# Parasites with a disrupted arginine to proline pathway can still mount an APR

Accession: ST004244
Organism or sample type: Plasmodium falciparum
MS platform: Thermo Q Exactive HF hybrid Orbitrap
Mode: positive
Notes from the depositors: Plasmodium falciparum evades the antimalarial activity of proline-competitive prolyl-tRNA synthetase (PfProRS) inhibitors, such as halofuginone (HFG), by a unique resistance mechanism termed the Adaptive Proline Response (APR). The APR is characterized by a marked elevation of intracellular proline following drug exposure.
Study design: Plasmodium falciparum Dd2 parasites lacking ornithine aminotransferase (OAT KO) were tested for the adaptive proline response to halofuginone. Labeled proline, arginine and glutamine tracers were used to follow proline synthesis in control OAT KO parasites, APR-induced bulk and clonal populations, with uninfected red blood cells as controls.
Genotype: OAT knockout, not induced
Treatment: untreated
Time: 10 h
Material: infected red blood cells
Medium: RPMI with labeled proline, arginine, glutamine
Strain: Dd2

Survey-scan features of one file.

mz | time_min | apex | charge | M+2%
141.000 | 11.12 | 9.2e5 | - | -
125.986 | 11.13 | 1.8e6 | - | -
118.086 | 11.13 | 1.3e6 | - | -
74.096 | 11.13 | 1.3e6 | - | -
172.133 | 11.14 | 8.5e5 | - | -
129.139 | 11.14 | 4.0e6 | - | -
163.133 | 11.15 | 8.1e5 | - | -
130.159 | 11.15 | 7.2e5 | - | -
74.096 | 11.15 | 1.1e6 | - | -
118.086 | 11.16 | 1.3e6 | - | -
158.027 | 11.16 | 2.6e6 | - | -
141.000 | 11.16 | 9.6e5 | - | -
199.189 | 11.16 | 6.7e5 | - | -
197.173 | 11.16 | 4.8e5 | - | -
146.168 | 11.18 | 5.9e5 | - | -
184.068 | 11.19 | 7.7e5 | - | -
172.133 | 11.19 | 7.3e5 | - | -
124.087 | 11.19 | 5.9e5 | - | -
125.986 | 11.19 | 1.9e6 | - | -
112.112 | 11.19 | 1.2e6 | - | -
184.068 | 11.19 | 9.4e5 | - | -
100.076 | 11.20 | 3.8e6 | - | -
158.027 | 11.20 | 2.7e6 | - | -
72.081 | 11.20 | 7.5e5 | 1 | -
118.086 | 11.21 | 1.3e6 | - | -
186.078 | 11.21 | 1.2e6 | - | -
118.065 | 11.21 | 7.5e5 | - | -
72.081 | 11.22 | 6.9e5 | - | -
184.081 | 11.22 | 4.4e5 | - | -
100.076 | 11.22 | 3.7e6 | - | -
86.096 | 11.22 | 4.0e5 | - | -
118.086 | 11.24 | 1.2e6 | - | -
72.081 | 11.24 | 7.5e5 | - | -
222.029 | 11.24 | 5.3e5 | - | -
329.230 | 11.24 | 2.0e6 | 1 | -
167.013 | 11.24 | 8.2e5 | - | -
172.133 | 11.24 | 8.1e5 | - | -
185.070 | 11.24 | 7.8e5 | - | -
112.112 | 11.25 | 1.2e6 | - | -
104.107 | 11.25 | 8.9e5 | 1 | -
550.205 | 11.25 | 6.6e5 | 1 | -
125.000 | 11.25 | 5.5e5 | - | -
572.186 | 11.25 | 4.1e5 | - | -
125.986 | 11.25 | 1.9e6 | - | -
86.096 | 11.25 | 4.3e5 | - | -
216.085 | 11.25 | 1.9e6 | - | -
100.075 | 11.26 | 3.8e6 | - | -
141.000 | 11.26 | 1.1e6 | 1 | -
268.025 | 11.26 | 5.0e5 | - | -
158.027 | 11.27 | 2.8e6 | - | -
72.081 | 11.28 | 6.9e5 | - | -
158.027 | 11.28 | 2.3e6 | - | -
389.120 | 11.28 | 2.6e6 | - | -
129.102 | 11.30 | 1.2e6 | - | -
100.075 | 11.30 | 3.8e6 | - | -
125.986 | 11.30 | 1.8e6 | - | -
130.159 | 11.30 | 8.5e5 | - | -
194.154 | 11.31 | 4.7e5 | - | -
158.027 | 11.31 | 3.4e6 | - | -
118.065 | 11.32 | 8.0e5 | - | -
129.102 | 11.32 | 1.2e6 | - | -
74.096 | 11.32 | 1.0e6 | - | -
129.139 | 11.32 | 3.9e6 | - | -
167.013 | 11.33 | 7.7e5 | - | -
187.225 | 11.33 | 1.4e6 | - | -
74.096 | 11.34 | 1.4e6 | - | -
72.081 | 11.34 | 7.8e5 | - | -
118.086 | 11.34 | 1.2e6 | - | -
190.163 | 11.34 | 9.9e5 | - | -
124.087 | 11.34 | 6.3e5 | - | -
141.000 | 11.35 | 9.9e5 | - | -
158.027 | 11.36 | 2.4e6 | - | -
216.085 | 11.36 | 1.9e6 | - | -
125.986 | 11.37 | 1.8e6 | - | -
118.086 | 11.37 | 1.3e6 | - | -
112.112 | 11.37 | 1.0e6 | - | -
163.133 | 11.37 | 8.6e5 | - | -
84.081 | 11.39 | 4.6e5 | - | -
100.076 | 11.39 | 3.6e6 | - | -
158.027 | 11.39 | 2.3e6 | - | -
72.081 | 11.39 | 6.8e5 | - | -
130.086 | 11.40 | 6.4e5 | 1 | -
171.149 | 11.41 | 4.4e5 | - | -
158.027 | 11.42 | 2.8e6 | - | -
112.112 | 11.43 | 9.5e5 | - | -
124.087 | 11.43 | 6.0e5 | - | -
74.096 | 11.45 | 1.3e6 | - | -
172.133 | 11.45 | 8.5e5 | - | -
279.093 | 11.46 | 1.5e6 | - | -
167.013 | 11.46 | 7.0e5 | - | -
129.139 | 11.46 | 3.7e6 | - | -
125.986 | 11.46 | 1.8e6 | - | -
118.086 | 11.46 | 1.4e6 | - | -
112.112 | 11.46 | 1.2e6 | - | -
172.133 | 11.46 | 8.8e5 | - | -
199.189 | 11.46 | 8.3e5 | 1 | -
72.081 | 11.46 | 7.9e5 | 1 | -
158.027 | 11.46 | 2.6e6 | - | -
84.960 | 11.46 | 7.1e5 | - | -
158.027 | 11.48 | 2.8e6 | - | -
231.116 | 11.48 | 1.2e6 | - | -
141.000 | 11.48 | 1.1e6 | - | -
179.128 | 11.49 | 6.8e5 | - | -
184.078 | 11.50 | 4.2e5 | - | -
163.133 | 11.50 | 8.2e5 | - | -
112.112 | 11.50 | 1.1e6 | - | -
167.013 | 11.50 | 7.9e5 | - | -
197.173 | 11.50 | 5.9e5 | - | -
141.000 | 11.51 | 1.1e6 | - | -
158.027 | 11.51 | 2.7e6 | - | -
100.075 | 11.52 | 3.6e6 | - | -
146.162 | 11.52 | 4.8e5 | - | -
187.225 | 11.53 | 1.3e6 | - | -
72.081 | 11.53 | 6.5e5 | - | -
172.133 | 11.53 | 8.6e5 | - | -
252.163 | 11.54 | 5.6e5 | 2 | -
118.086 | 11.54 | 1.4e6 | - | -
129.139 | 11.55 | 3.5e6 | - | -
125.986 | 11.55 | 1.9e6 | - | -
72.081 | 11.55 | 7.5e5 | - | -
100.076 | 11.56 | 3.8e6 | - | -
206.055 | 11.56 | 2.0e6 | - | -
118.086 | 11.56 | 1.2e6 | - | -
158.027 | 11.57 | 3.1e6 | - | -
118.065 | 11.57 | 7.9e5 | - | -
163.133 | 11.57 | 7.2e5 | - | -
100.076 | 11.58 | 3.7e6 | - | -
74.096 | 11.58 | 1.3e6 | - | -
130.159 | 11.58 | 7.7e5 | - | -
125.986 | 11.58 | 1.7e6 | - | -
112.112 | 11.58 | 1.0e6 | - | -
167.013 | 11.58 | 8.0e5 | - | -
129.139 | 11.59 | 3.3e6 | - | -
141.000 | 11.59 | 1.2e6 | - | -
199.189 | 11.59 | 7.6e5 | 1 | -
72.081 | 11.60 | 7.0e5 | - | -
118.065 | 11.62 | 7.6e5 | - | -
100.076 | 11.63 | 3.5e6 | - | -
490.118 | 11.63 | 4.3e5 | 1 | -
199.189 | 11.63 | 7.8e5 | - | -
130.159 | 11.63 | 7.2e5 | - | -
146.161 | 11.63 | 4.1e5 | - | -
158.027 | 11.64 | 3.0e6 | - | -
489.114 | 11.64 | 2.6e6 | - | -
206.055 | 11.64 | 1.3e6 | - | -
112.112 | 11.64 | 1.0e6 | - | -
72.081 | 11.64 | 7.2e5 | - | -
129.139 | 11.64 | 3.5e6 | - | -
187.225 | 11.64 | 1.7e6 | - | -
118.086 | 11.64 | 1.3e6 | - | -
172.133 | 11.64 | 8.8e5 | - | -
163.133 | 11.64 | 7.6e5 | - | -
141.000 | 11.65 | 9.1e5 | - | -
100.075 | 11.66 | 3.7e6 | - | -
130.159 | 11.67 | 8.2e5 | - | -
185.077 | 11.67 | 1.7e6 | - | -
172.133 | 11.67 | 8.5e5 | - | -
147.162 | 11.67 | 8.1e5 | - | -
163.133 | 11.67 | 6.8e5 | - | -
189.160 | 11.68 | 9.7e5 | - | -
112.112 | 11.69 | 9.9e5 | - | -
163.133 | 11.69 | 8.5e5 | - | -
129.139 | 11.69 | 3.0e6 | - | -
100.075 | 11.70 | 3.6e6 | - | -
187.225 | 11.70 | 1.5e6 | - | -
206.055 | 11.70 | 7.3e5 | - | -
141.000 | 11.71 | 9.1e5 | - | -
130.159 | 11.71 | 7.1e5 | - | -
185.077 | 11.73 | 1.1e6 | - | -
206.055 | 11.73 | 7.4e5 | - | -
124.087 | 11.74 | 5.1e5 | - | -
158.027 | 11.74 | 3.3e6 | - | -
216.085 | 11.74 | 2.2e6 | - | -
141.000 | 11.74 | 1.1e6 | - | -
147.162 | 11.74 | 5.3e5 | - | -
118.086 | 11.74 | 1.1e6 | - | -
185.077 | 11.74 | 1.0e6 | - | -
231.116 | 11.75 | 1.0e6 | - | -
167.013 | 11.76 | 6.8e5 | - | -
129.139 | 11.77 | 3.2e6 | - | -
118.086 | 11.77 | 1.4e6 | - | -
172.133 | 11.77 | 9.5e5 | - | -
84.960 | 11.77 | 6.7e5 | - | -
72.081 | 11.77 | 6.2e5 | - | -
125.986 | 11.77 | 1.8e6 | - | -
130.159 | 11.77 | 7.8e5 | - | -
179.128 | 11.78 | 7.4e5 | - | -
74.096 | 11.78 | 1.2e6 | - | -
185.077 | 11.78 | 8.7e5 | - | -
72.081 | 11.78 | 5.8e5 | - | -
129.139 | 11.79 | 2.9e6 | - | -
163.133 | 11.79 | 8.0e5 | - | -
118.086 | 11.79 | 1.2e6 | - | -
100.076 | 11.80 | 3.8e6 | - | -
112.112 | 11.80 | 8.5e5 | - | -
124.087 | 11.80 | 5.4e5 | - | -
185.630 | 11.80 | 3.9e5 | - | -
141.000 | 11.81 | 1.1e6 | - | -
231.116 | 11.81 | 1.1e6 | - | -
118.065 | 11.81 | 7.8e5 | - | -
